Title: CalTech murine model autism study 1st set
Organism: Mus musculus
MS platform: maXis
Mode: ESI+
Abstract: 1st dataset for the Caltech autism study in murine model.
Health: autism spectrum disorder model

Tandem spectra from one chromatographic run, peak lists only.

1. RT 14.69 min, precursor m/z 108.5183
mz | norm. int.
:--- | :---
80.9194 | 1.00
97.0128 | 0.92
98.5166 | 0.88

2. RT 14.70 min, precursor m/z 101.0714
mz | norm. int.
:--- | :---
79.9983 | 0.13
89.0027 | 0.36
98.0077 | 0.24
101.0713 | 1.00

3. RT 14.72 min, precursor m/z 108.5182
mz | norm. int.
:--- | :---
74.9922 | 0.26
77.0025 | 0.25
77.9999 | 0.20
85.8759 | 0.26
87.0053 | 0.22
88.9490 | 0.22
89.0101 | 0.29
93.0023 | 0.22
96.0138 | 0.26
97.0147 | 0.27
98.0159 | 1.00
104.9885 | 0.13
106.0159 | 0.16

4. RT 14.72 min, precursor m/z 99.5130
mz | norm. int.
:--- | :---
78.0017 | 0.11
78.9993 | 0.04
87.0047 | 0.14
87.0320 | 0.03
87.0850 | 0.03
88.0061 | 0.50
89.0249 | 0.03
96.0079 | 0.05
97.0110 | 1.00
98.0059 | 0.21

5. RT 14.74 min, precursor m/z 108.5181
mz | norm. int.
:--- | :---
82.9977 | 0.09
85.9989 | 0.12
87.0046 | 1.00
90.9511 | 0.09
95.0103 | 0.30
96.0096 | 0.57
97.0141 | 0.17
97.9473 | 0.08
98.0152 | 0.55
98.9526 | 0.12
99.0149 | 0.11
99.9505 | 0.13
100.0127 | 0.14
106.0167 | 0.10

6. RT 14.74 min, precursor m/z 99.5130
mz | norm. int.
:--- | :---
74.9342 | 0.05
78.0008 | 0.04
78.9985 | 0.15
82.0549 | 0.04
87.0040 | 0.67
88.0056 | 0.70
89.0006 | 0.04
90.9500 | 0.08
94.9425 | 0.06
96.0101 | 0.52
97.0104 | 1.00
98.0082 | 0.24

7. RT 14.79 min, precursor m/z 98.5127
mz | norm. int.
:--- | :---
78.0000 | 0.09
82.9994 | 0.03
86.0062 | 0.12
87.0048 | 1.00
87.9596 | 0.02
88.0062 | 0.03
89.1155 | 0.03
90.9489 | 0.04
95.0120 | 0.04
96.0103 | 0.56
97.0088 | 0.26

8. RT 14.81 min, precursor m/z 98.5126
mz | norm. int.
:--- | :---
78.0008 | 0.07
79.0002 | 0.02
86.0062 | 0.16
87.0048 | 1.00
88.0078 | 0.08
95.0128 | 0.06
96.0098 | 0.92
97.0091 | 0.16

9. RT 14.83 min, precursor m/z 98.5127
mz | norm. int.
:--- | :---
76.0032 | 0.03
77.9992 | 0.11
79.0185 | 0.02
86.0063 | 0.13
86.9719 | 0.03
87.0053 | 1.00
90.9483 | 0.03
95.0130 | 0.11
96.0098 | 0.95

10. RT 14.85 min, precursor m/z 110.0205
mz | norm. int.
:--- | :---
77.9996 | 0.14
86.0070 | 0.10
87.0049 | 1.00
88.0065 | 0.03
90.9481 | 0.03
95.0119 | 0.03
96.0102 | 0.55
97.0109 | 0.06
98.0152 | 0.17
99.0137 | 0.36
99.9481 | 0.04
105.0157 | 0.04
108.0192 | 0.03
110.0199 | 0.04

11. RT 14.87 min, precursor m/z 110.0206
mz | norm. int.
:--- | :---
77.9994 | 0.15
82.9984 | 0.04
86.0074 | 0.10
87.0047 | 1.00
90.9481 | 0.03
95.0126 | 0.06
96.0097 | 0.64
98.0145 | 0.10
99.0135 | 0.31
99.9485 | 0.05
105.0164 | 0.05
106.0159 | 0.03
108.0194 | 0.03
110.0216 | 0.05

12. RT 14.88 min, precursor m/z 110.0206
mz | norm. int.
:--- | :---
77.9999 | 0.12
86.0077 | 0.15
87.0049 | 1.00
88.0058 | 0.02
90.9488 | 0.04
95.0114 | 0.05
96.0103 | 0.55
98.0154 | 0.06
99.0136 | 0.27
99.9490 | 0.05
105.0155 | 0.06
110.0209 | 0.03

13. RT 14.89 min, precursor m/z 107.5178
mz | norm. int.
:--- | :---
84.0195 | 0.42
86.0078 | 0.89
87.0035 | 0.33
88.9522 | 0.28
93.0203 | 1.00
95.0126 | 0.63
96.0101 | 0.77
97.9903 | 0.25
98.0188 | 0.47
105.0307 | 0.34

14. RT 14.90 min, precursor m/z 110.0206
mz | norm. int.
:--- | :---
77.9996 | 0.10
82.9975 | 0.02
86.0069 | 0.10
87.0050 | 1.00
90.9476 | 0.03
95.0129 | 0.08
96.0102 | 0.56
98.0149 | 0.10
99.0142 | 0.34
99.9479 | 0.04
105.0158 | 0.06
108.0192 | 0.02
110.0214 | 0.02

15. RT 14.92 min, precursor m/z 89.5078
mz | norm. int.
:--- | :---
77.9998 | 0.10
86.0072 | 0.13
87.0047 | 1.00

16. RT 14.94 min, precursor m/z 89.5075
mz | norm. int.
:--- | :---
77.9995 | 0.09
86.0076 | 0.13
87.0049 | 1.00

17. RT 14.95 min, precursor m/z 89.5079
mz | norm. int.
:--- | :---
77.9998 | 0.09
86.0071 | 0.02
87.0049 | 1.00
88.0048 | 0.03

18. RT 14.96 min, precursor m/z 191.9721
mz | norm. int.
:--- | :---
90.9491 | 0.20
102.9491 | 0.17
121.9660 | 0.21
131.9759 | 0.20
132.9625 | 0.20
153.9786 | 0.27
164.9832 | 1.00
167.9635 | 0.21
168.9482 | 0.16
171.9907 | 0.29
173.9860 | 0.35
174.9809 | 0.21
186.9357 | 0.24
191.9682 | 0.16

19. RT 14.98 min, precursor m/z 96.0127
mz | norm. int.
:--- | :---
78.0010 | 0.06
82.9793 | 0.03
82.9958 | 0.05
86.0069 | 0.28
87.0051 | 1.00
88.0015 | 0.03
88.9516 | 0.03
90.9503 | 0.10
92.0462 | 0.04
93.0195 | 0.04
94.0656 | 0.03
96.0099 | 0.64

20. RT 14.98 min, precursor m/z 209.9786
mz | norm. int.
:--- | :---
84.9608 | 1.00
90.9028 | 0.13
102.9687 | 0.21
113.9625 | 0.15
125.9860 | 0.18
127.9617 | 0.16
143.9961 | 0.26
145.9608 | 0.12
147.0419 | 0.15
159.9680 | 0.15
162.0083 | 0.25
162.9924 | 0.12
165.0084 | 0.12
189.9759 | 0.24

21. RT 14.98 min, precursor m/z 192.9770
mz | norm. int.
:--- | :---
90.9481 | 0.29
132.9586 | 0.62
148.9778 | 0.44
148.9959 | 0.32
149.9644 | 0.25
149.9889 | 0.20
150.9702 | 0.30
151.9750 | 0.18
153.9788 | 0.36
164.9847 | 1.00
167.9720 | 0.19
170.9728 | 0.18
171.9902 | 0.32
188.9297 | 0.25

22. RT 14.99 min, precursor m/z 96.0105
mz | norm. int.
:--- | :---
77.0024 | 0.04
77.9997 | 0.08
82.0146 | 0.02
82.9969 | 0.03
86.0073 | 0.43
87.0050 | 1.00
90.9503 | 0.06
96.0099 | 0.37

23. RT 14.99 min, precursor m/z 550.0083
mz | norm. int.
:--- | :---
115.9593 | 0.19
131.9759 | 0.09
133.9686 | 0.16
320.8296 | 0.05
525.9903 | 0.11
526.4976 | 0.05
526.9924 | 1.00
527.4946 | 0.27
527.9961 | 0.05
537.5051 | 0.09
538.0001 | 0.08
538.5013 | 0.84
539.0028 | 0.18
539.5046 | 0.06

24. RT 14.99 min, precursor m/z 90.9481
mz | norm. int.
:--- | :---
77.9998 | 0.13
81.9391 | 0.02
87.0054 | 1.00
88.0240 | 0.02
90.9489 | 0.16

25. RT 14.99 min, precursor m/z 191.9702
mz | norm. int.
:--- | :---
84.9606 | 0.10
90.9536 | 0.13
130.9658 | 0.10
131.9733 | 0.16
132.9576 | 0.26
146.9751 | 0.12
148.9919 | 0.29
149.9644 | 0.12
150.9705 | 0.32
153.9764 | 0.13
155.9758 | 0.10
164.9851 | 1.00
180.9133 | 0.10
188.9283 | 0.09

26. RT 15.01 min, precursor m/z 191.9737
mz | norm. int.
:--- | :---
90.9467 | 0.12
116.9628 | 0.16
132.9585 | 0.19
132.9781 | 0.13
141.9581 | 0.15
144.9590 | 0.19
146.9737 | 0.13
148.9906 | 0.22
149.0075 | 0.12
150.9731 | 0.15
164.9848 | 1.00
171.9936 | 0.38
173.9926 | 0.13
174.9755 | 0.22

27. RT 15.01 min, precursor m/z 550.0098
mz | norm. int.
:--- | :---
115.9603 | 0.11
133.9712 | 0.08
151.9816 | 0.05
185.9509 | 0.04
247.9341 | 0.11
319.9347 | 0.05
321.9282 | 0.08
470.9865 | 0.05
517.9932 | 0.09
525.9960 | 0.07
526.9960 | 1.00
527.4974 | 0.11
527.9966 | 0.07
537.5153 | 0.04

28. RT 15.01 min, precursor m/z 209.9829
mz | norm. int.
:--- | :---
84.9611 | 1.00
94.0660 | 0.12
101.9616 | 0.12
125.9881 | 0.51
142.9613 | 0.13
143.9973 | 0.60
148.0053 | 0.11
150.0713 | 0.12
155.9839 | 0.18
159.9764 | 0.11
168.9829 | 0.14
184.9975 | 0.17
190.9216 | 0.12
203.9377 | 0.17

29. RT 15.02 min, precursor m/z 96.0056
mz | norm. int.
:--- | :---
76.9336 | 0.05
77.0031 | 0.03
77.9992 | 0.15
86.0067 | 0.32
86.0797 | 0.03
87.0052 | 1.00
88.0091 | 0.03
88.9472 | 0.04
89.9637 | 0.07
90.9486 | 0.11
92.0427 | 0.04
93.0224 | 0.03
94.0128 | 0.07
